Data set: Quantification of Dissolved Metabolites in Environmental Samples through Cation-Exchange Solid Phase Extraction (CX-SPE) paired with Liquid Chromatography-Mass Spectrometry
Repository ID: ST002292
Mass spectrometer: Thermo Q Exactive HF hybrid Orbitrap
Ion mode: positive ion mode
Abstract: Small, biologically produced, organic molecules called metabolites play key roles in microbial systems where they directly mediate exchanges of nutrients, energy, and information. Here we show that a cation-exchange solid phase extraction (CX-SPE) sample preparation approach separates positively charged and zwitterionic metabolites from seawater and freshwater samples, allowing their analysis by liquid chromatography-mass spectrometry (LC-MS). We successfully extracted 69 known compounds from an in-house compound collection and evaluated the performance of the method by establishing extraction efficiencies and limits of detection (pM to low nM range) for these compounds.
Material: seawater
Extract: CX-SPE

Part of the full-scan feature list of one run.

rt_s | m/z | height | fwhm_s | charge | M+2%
666 | 128.071 | 1.4e4 | 22 | - | -
667 | 129.957 | 1.6e4 | 20 | - | -
669 | 338.870 | 2.2e4 | 21 | - | -
669 | 135.044 | 1.4e4 | 17 | - | -
671 | 245.113 | 1.7e4 | 30 | - | -
671 | 335.158 | 1.4e4 | 19 | - | -
672 | 399.891 | 1.4e4 | 24 | - | -
673 | 452.322 | 1.7e4 | 72 | - | -
674 | 397.398 | 1.7e4 | 110 | - | -
675 | 112.062 | 5.7e4 | 19 | - | -
675 | 108.045 | 2.1e4 | 20 | - | -
675 | 144.081 | 1.9e4 | 10 | - | -
675 | 371.092 | 1.6e4 | 9 | - | -
675 | 413.266 | 1.5e4 | 26 | - | -
676 | 96.056 | 4.5e4 | 25 | - | -
676 | 120.056 | 3.2e4 | 15 | - | -
676 | 170.118 | 2.1e4 | 212 | - | -
676 | 159.113 | 1.9e4 | 26 | - | -
676 | 120.081 | 1.9e4 | 19 | - | -
676 | 587.750 | 1.6e4 | 11 | - | -
676 | 97.051 | 1.5e4 | 21 | - | -
676 | 106.065 | 1.5e4 | 10 | - | -
676 | 134.097 | 1.4e4 | 19 | - | -
677 | 70.041 | 2.0e4 | 17 | - | -
677 | 167.154 | 1.8e4 | 54 | - | -
680 | 396.916 | 1.7e4 | 29 | - | -
680 | 261.121 | 1.7e4 | 20 | - | -
680 | 180.102 | 1.4e4 | 4 | - | -
681 | 151.062 | 5.3e4 | 11 | - | -
682 | 84.081 | 1.5e4 | 43 | - | -
682 | 134.071 | 1.5e4 | 22 | - | -
683 | 564.144 | 2.8e4 | 23 | - | -
683 | 98.097 | 1.7e4 | 44 | - | -
683 | 86.072 | 1.4e4 | 22 | - | -
684 | 586.125 | 2.3e4 | 23 | - | -
684 | 454.978 | 1.5e4 | 17 | - | -
685 | 352.059 | 5.9e4 | 20 | - | -
685 | 474.997 | 4.0e4 | 23 | - | -
685 | 86.097 | 1.7e4 | 29 | - | -
685 | 722.510 | 1.7e4 | 12 | - | -
686 | 608.108 | 2.2e4 | 22 | - | -
687 | 141.047 | 6.1e4 | 33 | - | -
687 | 419.001 | 4.4e4 | 21 | - | -
687 | 114.103 | 1.9e4 | 6 | - | -
687 | 353.207 | 1.5e4 | 41 | - | -
687 | 152.118 | 1.4e4 | 10 | - | -
688 | 431.033 | 4.5e4 | 25 | - | -
688 | 230.150 | 2.1e4 | 134 | - | -
688 | 176.139 | 1.5e4 | 65 | - | -
688 | 421.173 | 1.5e4 | 11 | - | -
688 | 256.264 | 1.5e4 | 8 | - | -
688 | 100.040 | 1.5e4 | 21 | - | -
689 | 453.015 | 5.6e4 | 23 | - | -
689 | 226.905 | 1.8e4 | 20 | - | -
690 | 304.175 | 1.5e4 | 38 | - | -
691 | 149.060 | 1.6e4 | 62 | - | -
691 | 302.305 | 1.5e4 | 36 | - | -
692 | 412.993 | 1.8e4 | 31 | - | -
692 | 210.998 | 1.5e4 | 14 | - | -
693 | 150.014 | 1.9e4 | 17 | - | -
693 | 210.113 | 1.5e4 | 6 | - | -
694 | 106.050 | 6.9e4 | 29 | - | -
694 | 179.065 | 3.6e4 | 96 | - | -
695 | 140.034 | 2.9e4 | 109 | - | -
695 | 98.060 | 2.0e4 | 40 | - | -
695 | 166.086 | 1.5e4 | 24 | - | -
695 | 100.051 | 1.5e4 | 43 | - | -
696 | 216.096 | 2.1e4 | 44 | - | -
696 | 152.118 | 1.4e4 | 18 | - | -
698 | 137.082 | 2.2e4 | 10 | - | -
700 | 102.067 | 5.3e4 | 13 | - | -
700 | 145.097 | 3.9e4 | 14 | - | -
700 | 141.074 | 3.7e4 | 15 | - | -
700 | 130.098 | 3.5e4 | 7 | - | -
700 | 116.082 | 2.2e4 | 14 | - | -
703 | 167.093 | 1.9e4 | 32 | - | -
705 | 133.063 | 2.3e4 | 12 | - | -
705 | 349.994 | 1.4e4 | 38 | - | -
706 | 245.079 | 5.0e4 | 183 | - | -
706 | 382.877 | 2.6e4 | 58 | - | -
706 | 335.978 | 2.1e4 | 109 | - | -
706 | 339.621 | 1.7e4 | 24 | - | -
706 | 371.092 | 1.6e4 | 30 | - | -
706 | 195.088 | 1.5e4 | 9 | - | -
706 | 120.003 | 1.4e4 | 11 | - | -
707 | 374.029 | 1.5e4 | 74 | - | -
708 | 148.060 | 8.5e4 | 20 | - | -
708 | 76.040 | 7.5e4 | 15 | - | -
708 | 103.051 | 4.2e4 | 12 | - | -
708 | 132.077 | 4.0e4 | 10 | - | -
708 | 180.102 | 1.7e4 | 43 | - | -
708 | 369.101 | 1.5e4 | 4 | - | -
709 | 365.106 | 9.0e4 | 27 | - | -
709 | 130.050 | 2.2e4 | 22 | - | -
709 | 214.127 | 1.6e4 | 30 | - | -
709 | 148.112 | 1.5e4 | 9 | - | -
709 | 416.373 | 1.5e4 | 50 | - | -
712 | 87.045 | 2.0e4 | 13 | - | -
712 | 133.063 | 2.0e4 | 19 | - | -
712 | 229.072 | 1.5e4 | 12 | - | -
